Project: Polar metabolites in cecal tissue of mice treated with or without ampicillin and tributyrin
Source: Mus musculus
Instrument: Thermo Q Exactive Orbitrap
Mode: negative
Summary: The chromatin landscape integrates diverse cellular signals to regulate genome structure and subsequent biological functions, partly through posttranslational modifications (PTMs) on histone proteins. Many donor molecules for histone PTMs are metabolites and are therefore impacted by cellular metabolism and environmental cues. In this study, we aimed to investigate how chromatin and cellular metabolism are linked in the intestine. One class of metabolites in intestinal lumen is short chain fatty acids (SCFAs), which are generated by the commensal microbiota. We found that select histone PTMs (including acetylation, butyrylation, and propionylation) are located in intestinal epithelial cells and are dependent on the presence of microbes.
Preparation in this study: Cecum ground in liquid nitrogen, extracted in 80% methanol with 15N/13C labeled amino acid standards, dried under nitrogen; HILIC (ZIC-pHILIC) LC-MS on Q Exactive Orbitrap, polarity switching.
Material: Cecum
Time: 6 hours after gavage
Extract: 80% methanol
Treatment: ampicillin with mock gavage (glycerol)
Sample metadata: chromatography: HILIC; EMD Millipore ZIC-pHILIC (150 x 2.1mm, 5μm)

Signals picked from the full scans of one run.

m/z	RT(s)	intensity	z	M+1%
159.066	873	4.1e4	-	-
180.067	873	3.6e4	-	-
164.984	873	3.5e4	-	-
161.057	873	3.5e4	-	-
503.120	876	5.0e4	-	-
108.042	877	7.0e4	-	-
245.093	877	5.5e4	-	-
78.959	877	5.1e4	-	-
282.036	877	4.2e4	-	-
125.900	877	3.7e4	-	-
263.060	877	3.4e4	-	-
787.117	878	5.8e4	1	32
126.031	879	1.1e5	-	-
298.028	879	9.8e4	-	-
377.002	879	4.8e4	-	-
187.061	879	3.9e4	-	-
158.046	879	3.8e4	-	-
462.093	880	2.8e5	1	17
730.090	880	5.8e4	1	29
537.168	880	3.7e4	1	21
509.094	880	3.5e4	-	-
510.058	880	3.2e4	-	-
112.052	881	2.0e5	-	-
221.047	881	1.8e5	-	-
308.079	881	1.3e5	-	-
391.109	881	6.2e4	-	-
220.051	881	4.5e4	-	-
545.153	881	2.5e5	1	19
466.101	881	1.9e5	1	17
502.073	881	1.5e5	-	-
556.165	881	1.4e5	1	17
858.161	881	7.2e4	1	34
451.087	881	6.9e4	1	14
547.170	881	6.0e4	1	21
544.155	881	5.1e4	-	-
465.104	881	4.9e4	-	-
511.055	881	4.4e4	1	18
688.099	881	4.4e4	1	27
563.183	881	3.2e4	-	-
398.099	883	2.0e5	-	-
108.042	883	1.7e5	-	-
395.063	883	9.6e4	-	-
240.045	883	9.4e4	-	-
387.078	883	3.9e4	-	-
413.074	883	3.9e4	-	-
497.143	883	1.6e5	1	17
566.050	883	3.5e4	1	14
618.194	883	3.3e4	-	-
477.113	883	3.3e4	1	23
72.009	885	7.0e4	-	-
303.062	885	6.1e4	-	-
387.114	885	5.1e4	-	-
125.900	885	4.9e4	-	-
235.021	885	4.7e4	-	-
203.067	885	4.0e4	-	-
148.052	885	3.2e4	-	-
561.112	885	2.3e5	1	18
619.190	885	1.3e5	1	25
508.155	885	1.3e5	1	15
630.202	885	1.2e5	1	27
542.114	885	1.1e5	-	-
550.100	885	7.7e4	1	21
707.206	885	5.4e4	1	27
496.146	885	4.0e4	-	-
519.157	885	3.7e4	1	16
538.083	885	3.4e4	-	-
293.099	887	1.9e5	1	13
173.045	887	1.6e5	1	9
59.014	887	1.5e5	-	-
90.028	887	1.2e5	-	-
138.023	887	4.2e4	-	-
718.218	887	2.1e5	1	28
693.119	887	1.0e5	1	27
699.221	887	5.4e4	-	-
583.094	887	5.3e4	1	20
482.046	887	4.8e4	-	-
640.163	887	4.2e4	1	27
371.083	889	2.4e5	1	15
72.997	889	1.2e5	-	-
189.004	889	9.0e4	-	-
382.550	889	7.1e4	-	-
390.081	889	6.9e4	-	-
766.108	889	2.8e5	1	26
522.088	889	2.4e5	1	19
483.043	889	9.7e4	1	18
850.226	889	8.4e4	1	33
838.135	889	6.7e4	1	29
628.177	889	4.2e4	-	-
523.154	889	4.1e4	-	-
762.209	889	3.5e4	1	27
378.072	891	1.8e5	-	-
385.062	891	8.8e4	-	-
60.977	891	3.3e4	-	-
525.126	891	4.3e4	1	23
544.070	891	3.5e4	1	18
393.048	892	4.4e4	-	-
174.950	892	3.3e4	-	-
679.194	893	6.9e4	1	29
521.133	893	6.8e4	1	18
543.116	893	3.6e4	1	21
219.015	894	2.9e5	1	9
71.014	894	2.8e5	-	-
358.046	894	2.7e5	-	-
112.988	894	2.1e5	-	-
367.052	894	1.7e5	1	12
190.036	894	1.6e5	-	-
200.025	894	8.2e4	-	-
374.041	894	4.2e4	-	-
653.140	895	1.6e5	1	24
675.122	895	4.1e4	1	22
462.021	895	3.2e4	-	-
142.999	896	2.9e5	1	6
59.014	896	2.0e5	-	-
351.057	896	1.9e5	1	17
278.998	896	1.4e5	-	-
375.037	896	1.3e5	-	-
102.020	896	7.9e4	-	-
125.900	896	3.9e4	-	-
342.087	896	3.9e4	-	-
278.002	896	3.6e4	-	-
149.994	896	3.2e4	-	-
573.091	897	9.0e4	1	22
463.017	897	6.4e4	1	20
504.092	897	5.2e4	1	18
520.065	897	3.6e4	1	16
193.035	898	1.9e5	-	-
389.072	898	7.7e4	-	-
272.089	898	5.8e4	-	-
116.007	898	4.0e4	-	-
651.117	899	9.5e4	1	27
490.094	899	8.7e4	1	21
328.058	900	8.8e4	-	-
138.987	900	3.9e4	-	-
288.066	900	3.6e4	-	-
635.144	901	2.1e5	1	24
613.161	901	1.8e5	1	25
810.246	901	7.2e4	1	34
481.101	901	4.0e4	1	46
832.228	901	3.8e4	1	38
673.098	901	3.8e4	1	24
657.126	901	3.7e4	1	24
239.077	902	1.4e5	1	11
324.093	902	3.8e4	-	-
191.056	904	7.5e4	-	-
123.056	904	4.7e4	-	-
307.115	904	3.7e4	-	-
122.036	904	3.6e4	-	-
112.017	904	3.5e4	-	-
796.227	904	7.0e4	1	31
443.122	904	4.2e4	1	15
451.090	904	4.0e4	1	17
159.030	906	4.7e4	-	-
398.099	906	4.1e4	-	-
489.143	906	5.8e4	1	17
511.125	906	4.1e4	1	18
625.161	906	3.7e4	1	28
103.004	908	6.4e4	-	-
441.106	908	1.1e5	1	16
471.116	908	8.2e4	1	18
732.234	908	3.3e4	1	29
259.057	910	4.5e4	-	-
68.014	910	3.6e4	-	-
96.046	912	1.5e5	-	-
337.078	912	6.2e4	-	-
122.985	912	4.0e4	-	-
545.153	912	1.9e5	1	22
544.156	912	5.0e4	-	-
341.109	914	2.7e5	1	14
142.015	914	4.8e4	-	-
338.073	914	4.0e4	-	-
125.900	914	3.4e4	-	-
466.101	914	9.3e4	1	22
218.067	916	1.9e5	1	14
286.060	916	9.7e4	-	-
225.007	916	8.4e4	-	-
275.088	916	6.9e4	-	-
196.000	916	6.0e4	-	-
146.103	916	5.9e4	-	-
329.112	916	4.2e4	-	-
86.025	916	4.1e4	-	-
453.102	916	4.9e4	1	14
671.229	916	3.8e4	1	25
158.046	918	2.9e5	-	-
231.062	918	1.8e5	-	-
96.046	918	1.8e5	1	11
202.036	918	1.8e5	-	-
147.043	918	1.4e5	-	-
145.051	918	1.1e5	-	-
236.023	918	1.0e5	-	-
334.125	918	6.8e4	-	-
152.002	918	6.6e4	-	-
145.988	918	6.0e4	-	-
294.993	918	4.6e4	-	-
194.997	918	4.0e4	-	-
219.051	918	3.7e4	-	-
122.035	918	3.7e4	-	-
133.052	918	3.5e4	-	-
604.174	918	6.2e4	-	-
541.122	918	4.8e4	1	19
510.144	918	4.6e4	1	28
587.164	918	4.2e4	1	23
462.070	918	3.9e4	1	21
107.036	919	2.6e5	-	-
315.081	919	2.3e5	1	13
110.036	919	7.8e4	-	-
132.057	919	7.4e4	-	-
105.019	919	6.9e4	-	-
304.115	919	6.5e4	-	-
168.027	919	6.4e4	-	-
121.052	919	5.1e4	-	-
92.026	919	4.6e4	-	-
120.057	919	4.4e4	-	-
107.025	919	3.8e4	-	-
91.030	919	3.8e4	-	-
90.010	919	3.6e4	-	-
100.041	919	3.3e4	-	-
139.004	919	3.3e4	-	-
509.040	920	6.2e4	1	23
119.035	921	1.3e5	-	-
331.055	921	7.7e4	-	-
170.046	921	4.9e4	-	-
203.067	921	4.7e4	-	-
144.006	921	3.9e4	-	-
276.018	921	3.9e4	-	-
112.017	921	3.7e4	-	-
179.997	921	3.7e4	-	-
337.063	921	3.4e4	-	-
450.106	922	3.6e4	-	-
261.073	923	2.1e5	1	12
72.998	923	1.2e5	-	-
383.100	923	8.7e4	-	-
185.007	923	7.8e4	-	-
246.007	923	5.7e4	-	-
185.057	923	4.8e4	-	-
99.045	923	3.7e4	-	-
127.999	923	3.4e4	-	-
61.008	923	3.2e4	-	-
367.105	925	2.0e5	1	10
204.051	925	1.6e5	-	-
359.062	925	1.6e5	-	-
303.018	925	1.4e5	-	-
379.068	925	8.8e4	-	-
283.030	925	7.4e4	-	-
214.033	925	7.0e4	-	-
366.109	925	6.0e4	-	-
397.079	925	5.3e4	-	-
245.033	925	5.2e4	-	-
241.046	925	5.0e4	-	-
547.111	926	6.9e4	1	19
833.282	926	6.3e4	1	30
555.154	926	5.6e4	1	25
463.036	926	3.6e4	1	22
471.079	926	3.3e4	1	20
841.230	926	3.3e4	1	35
205.052	927	5.0e4	-	-
218.030	927	3.6e4	-	-
672.198	927	2.1e5	1	24
766.226	927	1.7e5	1	34
688.171	927	8.5e4	1	24
615.155	927	4.2e4	1	22
605.174	927	3.8e4	-	-
103.999	929	2.2e5	-	-
215.033	929	7.6e4	-	-
691.211	929	2.9e5	1	27
690.215	929	8.0e4	-	-
664.231	929	7.9e4	1	29
732.234	929	5.7e4	1	23
707.207	929	4.9e4	1	24
160.061	931	2.9e5	-	-
308.098	931	9.3e4	-	-
628.177	931	3.0e5	1	23
529.158	931	2.4e5	1	22
617.155	931	1.7e5	1	21
539.138	931	1.0e5	1	19
525.035	931	9.7e4	-	-
633.129	931	8.7e4	1	26
566.157	931	7.3e4	1	21
749.217	931	6.0e4	1	28
571.151	931	5.3e4	1	37
810.246	931	4.5e4	1	33
474.146	931	4.5e4	1	22
771.242	931	4.4e4	1	33
832.228	931	4.1e4	1	40
557.080	931	3.7e4	-	-
787.199	931	3.3e4	1	29
446.097	931	3.3e4	1	20
107.036	933	1.6e5	-	-
264.072	933	4.7e4	-	-
137.024	933	3.4e4	-	-
601.139	933	1.0e5	1	22
528.161	933	7.7e4	-	-
703.175	933	6.9e4	-	-
699.221	933	6.8e4	1	30
768.239	933	3.8e4	1	34
83.025	935	1.6e5	-	-
317.055	935	1.0e5	-	-
200.056	935	7.0e4	-	-
327.093	935	6.1e4	-	-
124.040	935	5.6e4	-	-
133.027	935	5.5e4	-	-
110.036	935	5.2e4	-	-
290.099	935	4.2e4	-	-
136.037	935	3.4e4	-	-
243.098	935	3.3e4	-	-
92.048	935	3.2e4	-	-
713.200	935	2.1e5	1	31
641.210	935	2.0e5	1	18
658.182	935	1.9e5	1	27
607.136	935	6.8e4	-	-
819.266	935	3.6e4	1	36
721.185	935	3.5e4	-	-
115.004	936	2.7e5	-	-
71.014	936	2.0e5	-	-
189.040	936	4.1e4	-	-
777.176	937	1.4e5	1	26
774.190	937	9.8e4	1	37
674.155	937	8.1e4	-	-
605.194	937	4.8e4	1	25
829.173	937	4.3e4	1	26
791.221	937	4.1e4	1	31
807.189	937	4.1e4	1	38
813.200	937	3.7e4	1	37
804.219	937	3.6e4	1	38
114.020	938	1.8e5	-	-
303.024	938	3.7e4	-	-
382.101	938	3.2e4	-	-
533.106	939	1.9e5	1	19
777.208	939	1.8e5	1	29
517.177	939	1.3e5	1	22
678.210	939	9.9e4	1	41
487.100	939	9.9e4	1	15
592.156	939	7.5e4	1	28
287.049	940	1.4e5	-	-
193.050	940	1.1e5	1	10
300.049	940	8.3e4	-	-
226.035	940	8.3e4	-	-
217.036	940	5.8e4	-	-
563.183	940	2.5e5	1	24
620.137	940	5.0e4	1	18
273.038	942	2.7e5	1	9
200.017	942	5.3e4	-	-
236.023	942	3.9e4	-	-
154.012	942	3.3e4	-	-
125.900	942	3.2e4	-	-
709.205	942	4.6e4	1	28
59.014	944	1.2e5	-	-
124.007	944	1.0e5	-	-
177.040	944	1.0e5	-	-
675.176	944	2.9e5	1	24
452.135	944	6.4e4	1	18
455.152	944	3.6e4	1	20
105.019	946	7.1e4	-	-
304.044	946	6.1e4	-	-
193.024	946	3.9e4	-	-
60.977	946	3.2e4	-	-
83.014	948	1.2e5	-	-
72.998	948	1.1e5	-	-
711.221	948	1.1e5	-	-
455.085	948	8.2e4	-	-
689.192	948	3.7e4	1	26
197.003	950	5.0e4	-	-
248.984	950	3.6e4	-	-
837.229	950	4.2e4	1	30
363.033	952	2.7e5	1	10
343.020	952	1.9e5	-	-
192.023	952	1.5e5	-	-
381.044	952	1.4e5	-	-
238.994	952	1.3e5	-	-
401.057	952	4.0e4	-	-
61.008	952	3.8e4	-	-
186.041	952	3.8e4	-	-
270.932	952	3.2e4	-	-
229.012	954	1.2e5	-	-
383.047	954	3.6e4	-	-
130.999	954	3.3e4	-	-
202.997	956	5.6e4	-	-
211.025	956	4.9e4	-	-
80.975	956	4.1e4	-	-
495.043	956	1.0e5	1	13
323.028	958	2.2e5	1	11
72.998	958	1.1e5	-	-
156.030	958	6.8e4	-	-
154.999	958	4.0e4	-	-
515.056	958	5.2e4	1	16
316.034	960	2.1e5	1	10
124.007	960	1.0e5	-	-
159.030	960	5.5e4	-	-
61.008	960	3.4e4	-	-
448.005	960	7.5e4	1	12
463.978	960	3.3e4	-	-
122.025	961	2.3e5	-	-
166.015	961	2.0e5	1	6
258.038	961	1.4e5	-	-
235.003	961	4.4e4	-	-
291.083	961	3.5e4	-	-
529.118	962	1.7e5	1	17
426.022	963	2.9e5	1	12
171.041	963	1.5e5	1	10
105.019	963	1.0e5	-	-
189.052	963	3.5e4	-	-
